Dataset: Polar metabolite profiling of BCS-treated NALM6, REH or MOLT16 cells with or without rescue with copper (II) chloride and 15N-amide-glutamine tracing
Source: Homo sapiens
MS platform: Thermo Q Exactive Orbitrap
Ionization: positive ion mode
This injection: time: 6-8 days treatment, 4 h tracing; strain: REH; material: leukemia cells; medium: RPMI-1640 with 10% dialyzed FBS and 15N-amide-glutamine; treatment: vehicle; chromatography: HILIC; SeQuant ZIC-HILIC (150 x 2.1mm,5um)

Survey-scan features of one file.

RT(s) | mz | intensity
1121 | 676.767 | 6.8e4
1125 | 139.123 | 3.9e5
1127 | 215.223 | 9.9e4
1127 | 172.142 | 6.9e4
1130 | 970.740 | 1.7e5
1130 | 163.112 | 1.6e5
1130 | 206.943 | 9.1e4
1130 | 705.833 | 7.0e4
1131 | 128.944 | 4.0e5
1131 | 115.123 | 1.5e5
1131 | 112.112 | 7.9e4
1132 | 425.286 | 2.6e5
1132 | 234.076 | 1.9e5
1132 | 440.942 | 1.7e5
1132 | 75.200 | 1.1e5
1134 | 84.963 | 4.6e5
1134 | 358.880 | 2.0e5
1135 | 129.139 | 4.5e5
1135 | 168.953 | 3.0e5
1137 | 865.279 | 3.6e5
1137 | 823.292 | 3.3e5
1137 | 633.346 | 2.9e5
1137 | 70.315 | 2.5e5
1137 | 296.908 | 2.0e5
1137 | 82.089 | 1.8e5
1137 | 70.753 | 1.8e5
1138 | 128.943 | 6.1e5
1138 | 170.950 | 5.4e5
1138 | 663.845 | 4.9e5
1138 | 316.919 | 3.8e5
1138 | 266.172 | 2.8e5
1138 | 616.811 | 2.7e5
1138 | 418.960 | 2.5e5
1138 | 582.339 | 2.4e5
1138 | 611.865 | 2.4e5
1138 | 248.930 | 1.5e5
1138 | 202.922 | 1.4e5
1140 | 645.809 | 7.4e5
1140 | 84.964 | 5.3e5
1140 | 234.933 | 5.1e5
1140 | 168.939 | 4.2e5
1140 | 381.902 | 3.3e5
1140 | 831.809 | 3.3e5
1140 | 761.789 | 3.3e5
1140 | 762.758 | 3.0e5
1140 | 378.878 | 2.9e5
1140 | 75.200 | 2.5e5
1140 | 927.284 | 2.3e5
1140 | 168.938 | 2.0e5
1140 | 960.253 | 1.8e5
1140 | 80.085 | 1.7e5
1140 | 77.642 | 1.3e5
1141 | 561.826 | 8.7e5
1141 | 917.765 | 8.6e5
1141 | 528.857 | 8.4e5
1141 | 583.809 | 6.0e5
1141 | 477.845 | 4.0e5
1141 | 889.743 | 3.9e5
1141 | 708.308 | 3.7e5
1141 | 317.915 | 3.5e5
1141 | 613.336 | 3.5e5
1141 | 235.011 | 3.5e5
1141 | 234.821 | 3.5e5
1141 | 413.265 | 3.1e5
1141 | 274.787 | 3.0e5
1141 | 700.792 | 2.9e5
1141 | 105.042 | 2.9e5
1141 | 740.813 | 2.4e5
1141 | 837.720 | 2.1e5
1141 | 100.752 | 1.9e5
1141 | 731.752 | 1.9e5
1141 | 79.646 | 1.8e5
1141 | 168.888 | 1.5e5
1141 | 107.641 | 1.3e5
1143 | 862.806 | 8.7e5
1143 | 274.925 | 8.3e5
1143 | 687.796 | 7.1e5
1143 | 398.883 | 6.4e5
1143 | 886.759 | 6.2e5
1143 | 802.779 | 6.0e5
1143 | 466.855 | 5.9e5
1143 | 292.875 | 5.4e5
1143 | 896.281 | 5.3e5
1143 | 939.747 | 5.1e5
1143 | 717.327 | 4.6e5
1143 | 572.804 | 4.5e5
1143 | 870.696 | 4.2e5
1143 | 104.008 | 3.8e5
1143 | 907.273 | 3.6e5
1143 | 594.833 | 3.6e5
1143 | 602.348 | 3.6e5
1143 | 286.927 | 3.0e5
1143 | 70.754 | 2.7e5
1143 | 991.257 | 2.7e5
1143 | 824.796 | 2.5e5
1143 | 88.978 | 2.4e5
1143 | 274.791 | 2.4e5
1143 | 77.643 | 2.3e5
1143 | 203.223 | 2.2e5
1143 | 72.757 | 1.9e5
1143 | 98.309 | 1.5e5
1144 | 959.753 | 8.7e5
1144 | 926.782 | 8.6e5
1144 | 559.854 | 7.8e5
1144 | 866.753 | 7.7e5
1144 | 932.702 | 6.9e5
1144 | 910.718 | 5.8e5
1144 | 572.850 | 5.0e5
1144 | 113.108 | 4.6e5
1144 | 897.752 | 4.1e5
1144 | 739.310 | 4.1e5
1144 | 970.742 | 4.0e5
1144 | 447.347 | 3.9e5
1144 | 876.272 | 3.9e5
1144 | 70.315 | 3.7e5
1144 | 759.315 | 3.6e5
1144 | 981.735 | 3.4e5
1144 | 700.763 | 3.3e5
1144 | 938.277 | 3.3e5
1144 | 393.862 | 3.2e5
1144 | 949.261 | 2.9e5
1144 | 815.742 | 2.7e5
1144 | 91.421 | 2.4e5
1144 | 624.327 | 2.4e5
1144 | 82.089 | 2.2e5
1144 | 311.218 | 1.9e5
1144 | 77.204 | 1.7e5
1144 | 85.219 | 1.5e5
1145 | 954.679 | 6.6e5
1145 | 771.777 | 6.6e5
1145 | 709.779 | 5.1e5
1145 | 697.316 | 5.1e5
1145 | 781.299 | 4.5e5
1145 | 834.282 | 4.0e5
1145 | 801.308 | 3.9e5
1145 | 332.868 | 3.7e5
1145 | 740.781 | 3.6e5
1145 | 854.287 | 3.5e5
1145 | 398.839 | 3.4e5
1145 | 666.320 | 3.3e5
1145 | 689.768 | 2.8e5
1145 | 73.196 | 2.4e5
1145 | 261.130 | 2.2e5
1145 | 73.196 | 1.9e5
1145 | 357.907 | 1.8e5
1145 | 455.864 | 1.7e5
1145 | 72.081 | 1.3e5
1147 | 625.786 | 8.7e5
1147 | 603.819 | 7.9e5
1147 | 497.856 | 7.3e5
1147 | 813.771 | 6.9e5
1147 | 729.790 | 6.6e5
1147 | 340.859 | 6.5e5
1147 | 739.812 | 6.2e5
1147 | 848.713 | 5.2e5
1147 | 728.319 | 4.7e5
1147 | 234.902 | 4.5e5
1147 | 855.759 | 4.5e5
1147 | 72.758 | 3.9e5
1147 | 380.848 | 3.8e5
1147 | 789.815 | 3.3e5
1147 | 885.291 | 3.0e5
1147 | 805.756 | 2.9e5
1147 | 635.318 | 2.8e5
1147 | 708.809 | 2.7e5
1147 | 89.107 | 2.5e5
1147 | 125.071 | 2.3e5
1147 | 438.831 | 1.9e5
1147 | 341.048 | 1.9e5
1147 | 193.131 | 1.8e5
1148 | 274.897 | 8.7e5
1148 | 413.858 | 7.7e5
1148 | 593.832 | 7.0e5
1148 | 823.793 | 6.4e5
1148 | 686.325 | 6.3e5
1148 | 340.863 | 5.4e5
1148 | 644.337 | 5.1e5
1148 | 678.765 | 4.4e5
1148 | 466.886 | 4.2e5
1148 | 972.717 | 3.8e5
1148 | 721.775 | 3.7e5
1148 | 675.334 | 3.7e5
1148 | 168.954 | 3.6e5
1148 | 79.647 | 3.2e5
1148 | 75.200 | 3.1e5
1148 | 275.029 | 2.6e5
1148 | 209.973 | 2.3e5
1148 | 835.755 | 2.1e5
1148 | 593.330 | 2.0e5
1148 | 169.004 | 1.5e5
1148 | 315.935 | 1.2e5
1150 | 655.328 | 5.6e5
1150 | 667.791 | 4.1e5
1150 | 770.307 | 4.1e5
1150 | 82.026 | 3.8e5
1150 | 169.980 | 3.7e5
1150 | 711.752 | 3.4e5
1150 | 792.289 | 3.2e5
1150 | 318.908 | 2.8e5
1150 | 793.760 | 2.6e5
